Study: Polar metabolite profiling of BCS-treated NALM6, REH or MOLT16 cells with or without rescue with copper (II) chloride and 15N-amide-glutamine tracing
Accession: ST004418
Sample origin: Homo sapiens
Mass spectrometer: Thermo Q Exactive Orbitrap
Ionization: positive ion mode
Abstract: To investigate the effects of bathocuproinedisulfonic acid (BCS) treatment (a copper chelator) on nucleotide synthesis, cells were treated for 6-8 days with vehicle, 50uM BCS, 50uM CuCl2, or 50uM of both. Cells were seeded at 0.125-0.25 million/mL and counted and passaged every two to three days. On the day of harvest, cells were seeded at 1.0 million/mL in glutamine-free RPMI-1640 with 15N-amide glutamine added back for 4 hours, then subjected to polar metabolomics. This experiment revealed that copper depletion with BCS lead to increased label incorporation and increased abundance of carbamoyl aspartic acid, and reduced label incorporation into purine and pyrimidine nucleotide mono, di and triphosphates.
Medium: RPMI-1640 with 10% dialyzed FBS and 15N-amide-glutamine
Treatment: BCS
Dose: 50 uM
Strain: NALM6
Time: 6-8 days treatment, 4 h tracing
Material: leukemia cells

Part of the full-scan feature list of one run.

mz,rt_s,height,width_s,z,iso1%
96.044,584,1.6e5,19,-,-
340.026,584,1.5e5,13,-,-
334.075,584,1.5e5,22,-,-
371.040,584,1.5e5,18,-,-
380.166,584,1.5e5,12,-,-
237.164,584,1.3e5,23,-,-
186.053,584,1.3e5,21,-,-
313.142,584,1.3e5,37,-,-
117.066,584,1.1e5,28,-,-
184.051,584,1.0e5,13,-,-
110.057,585,5.5e5,10,-,-
75.055,585,8.7e4,15,-,-
710.113,587,4.5e5,13,-,-
247.139,588,1.3e5,12,-,-
205.086,588,9.8e4,28,-,-
129.066,588,9.7e4,7,-,-
72.081,588,9.3e4,15,-,-
202.180,588,8.3e4,15,-,-
122.097,590,8.2e5,26,-,-
392.286,590,6.8e5,54,-,-
136.061,590,3.7e5,7,-,-
345.104,590,3.4e5,9,-,-
378.067,590,2.6e5,12,-,-
543.027,590,2.3e5,7,-,-
354.102,590,2.2e5,7,-,-
349.086,590,2.2e5,9,-,-
691.133,590,1.9e5,6,-,-
164.067,590,1.7e5,12,-,-
298.095,590,1.5e5,13,-,-
176.103,590,1.4e5,7,-,-
285.068,590,1.4e5,10,-,-
87.092,590,1.2e5,13,-,-
377.165,590,1.1e5,22,-,-
129.102,590,9.9e4,7,-,-
401.149,590,9.0e4,13,-,-
155.082,590,8.6e4,21,-,-
584.144,591,6.1e5,7,1,25
510.067,591,4.7e5,6,-,-
147.077,591,3.7e5,7,-,-
315.079,591,2.7e5,19,-,-
336.139,591,2.7e5,16,-,-
92.046,591,2.4e5,12,-,-
530.055,591,1.9e5,18,-,-
272.999,591,1.7e5,13,-,-
237.108,591,1.6e5,15,-,-
721.042,591,1.6e5,15,-,-
174.076,591,1.3e5,29,-,-
421.334,591,1.3e5,26,-,-
153.066,591,1.2e5,7,-,-
277.102,591,1.1e5,10,-,-
716.153,591,1.0e5,13,-,-
361.086,591,9.4e4,21,-,-
446.980,591,8.4e4,16,-,-
143.045,591,7.8e4,9,-,-
136.076,591,7.7e4,26,-,-
158.165,591,6.7e4,9,-,-
100.112,592,5.6e5,23,-,-
121.045,592,9.1e4,9,-,-
306.057,594,1.6e5,10,-,-
407.080,594,1.2e5,16,-,-
184.096,594,1.0e5,9,-,-
262.091,594,9.8e4,22,-,-
101.060,595,7.9e4,15,-,-
677.077,597,4.9e5,9,-,-
214.048,597,2.5e5,13,-,-
311.068,597,2.1e5,12,-,-
164.056,597,1.2e5,16,-,-
229.199,597,1.1e5,15,-,-
133.076,597,1.1e5,9,-,-
130.159,597,1.0e5,35,-,-
199.017,597,9.1e4,9,-,-
190.048,598,8.3e5,12,-,-
356.086,598,4.2e5,15,-,-
111.092,598,3.9e5,19,-,-
90.091,598,2.4e5,18,-,-
195.123,598,2.3e5,32,-,-
405.000,598,2.3e5,12,-,-
376.025,598,1.8e5,12,-,-
218.079,598,1.7e5,16,-,-
143.154,598,1.5e5,7,-,-
80.973,598,1.5e5,16,-,-
231.074,598,1.4e5,12,-,-
157.134,598,1.4e5,26,-,-
394.077,598,1.1e5,6,-,-
160.133,598,7.5e4,9,-,-
454.118,600,6.1e5,16,-,-
338.083,600,5.8e5,12,-,-
250.998,600,4.8e5,15,-,-
238.092,600,2.2e5,35,-,-
561.010,600,2.0e5,12,-,-
279.070,600,1.5e5,40,-,-
150.128,600,1.4e5,50,-,-
227.066,600,1.2e5,26,-,-
128.144,600,1.2e5,19,-,-
871.071,600,1.2e5,12,-,-
278.063,600,8.5e4,13,-,-
184.048,600,7.6e4,12,-,-
163.076,600,7.0e4,13,-,-
234.097,600,6.7e4,9,-,-
214.180,600,6.6e4,19,-,-
269.099,601,5.9e5,23,-,-
437.091,601,5.3e5,19,-,-
353.019,601,4.6e5,10,-,-
489.114,601,4.6e5,10,-,-
477.080,601,4.5e5,10,-,-
155.011,601,4.3e5,18,-,-
346.069,601,3.4e5,12,-,-
310.112,601,3.4e5,12,-,-
375.001,601,2.6e5,10,-,-
179.064,601,2.3e5,18,-,-
378.149,601,2.3e5,13,-,-
123.041,601,2.2e5,19,-,-
277.054,601,2.1e5,22,-,-
699.060,601,2.1e5,15,-,-
176.962,601,2.1e5,13,-,-
210.977,601,1.5e5,10,-,-
426.982,601,1.1e5,9,-,-
398.093,601,8.9e4,16,-,-
258.983,601,8.8e4,13,-,-
175.090,601,6.6e4,16,-,-
171.138,603,7.7e5,34,-,-
341.062,603,6.3e5,13,-,-
321.044,603,4.7e5,10,-,-
602.156,603,4.6e5,15,1,24
459.073,603,4.0e5,22,-,-
72.044,603,3.3e5,12,-,-
388.997,603,2.6e5,9,-,-
365.119,603,2.5e5,25,-,-
448.047,603,2.0e5,15,-,-
272.980,603,1.7e5,12,-,-
170.097,603,1.7e5,56,-,-
216.985,603,1.7e5,18,-,-
444.378,603,1.5e5,31,-,-
275.134,603,1.5e5,6,-,-
128.107,603,1.2e5,63,-,-
152.017,603,1.2e5,7,-,-
146.981,603,1.2e5,26,-,-
141.139,603,1.2e5,13,-,-
600.050,603,1.2e5,12,-,-
339.068,603,1.1e5,10,-,-
140.034,603,8.0e4,7,-,-
144.139,603,7.7e4,31,-,-
315.058,604,2.6e5,13,-,-
187.024,604,2.0e5,13,-,-
279.081,604,9.9e4,15,-,-
137.082,606,5.8e5,10,-,-
153.077,606,5.5e5,12,-,-
470.071,607,2.7e5,12,-,-
622.029,607,1.4e5,10,-,-
320.039,607,1.1e5,9,-,-
205.082,609,7.2e5,19,-,-
338.036,609,7.1e5,12,-,-
321.052,609,5.0e5,18,-,-
212.043,609,4.8e5,13,-,-
166.127,609,4.0e5,10,-,-
166.060,609,3.5e5,19,-,-
481.119,609,3.5e5,7,-,-
450.018,609,3.2e5,19,-,-
97.028,609,2.9e5,12,-,-
280.102,609,2.8e5,31,-,-
174.128,609,2.4e5,34,-,-
177.087,609,2.1e5,15,-,-
235.056,609,1.7e5,19,-,-
361.134,609,1.6e5,23,-,-
143.034,609,1.5e5,21,-,-
463.108,609,1.3e5,6,-,-
198.186,609,1.3e5,31,-,-
492.054,609,1.2e5,9,-,-
329.047,609,1.2e5,16,-,-
289.102,609,9.6e4,15,-,-
608.089,610,5.4e5,13,-,-
296.130,610,4.3e5,34,-,-
86.049,610,2.2e5,12,-,-
264.083,610,1.4e5,18,-,-
138.091,610,1.2e5,29,-,-
376.034,612,1.2e5,6,-,-
384.093,613,5.3e5,13,-,-
308.097,613,4.4e5,31,-,-
97.028,613,3.3e5,19,-,-
610.081,613,3.0e5,10,-,-
245.076,613,2.8e5,22,-,-
616.149,613,2.5e5,9,-,-
352.099,613,2.0e5,16,-,-
301.052,613,1.7e5,21,-,-
189.196,613,1.6e5,44,-,-
631.065,613,1.6e5,9,-,-
128.071,613,1.6e5,18,-,-
256.263,613,1.6e5,19,-,-
114.055,613,1.5e5,35,-,-
192.087,613,1.3e5,18,-,-
630.067,613,1.3e5,9,-,-
276.118,613,1.3e5,7,-,-
324.058,613,1.3e5,10,-,-
151.097,613,1.3e5,13,-,-
268.102,613,1.2e5,10,-,-
133.076,613,1.2e5,7,-,-
132.102,613,8.2e4,26,-,-
171.113,614,8.4e5,22,-,-
122.097,614,8.4e5,29,-,-
260.052,614,7.2e5,10,-,-
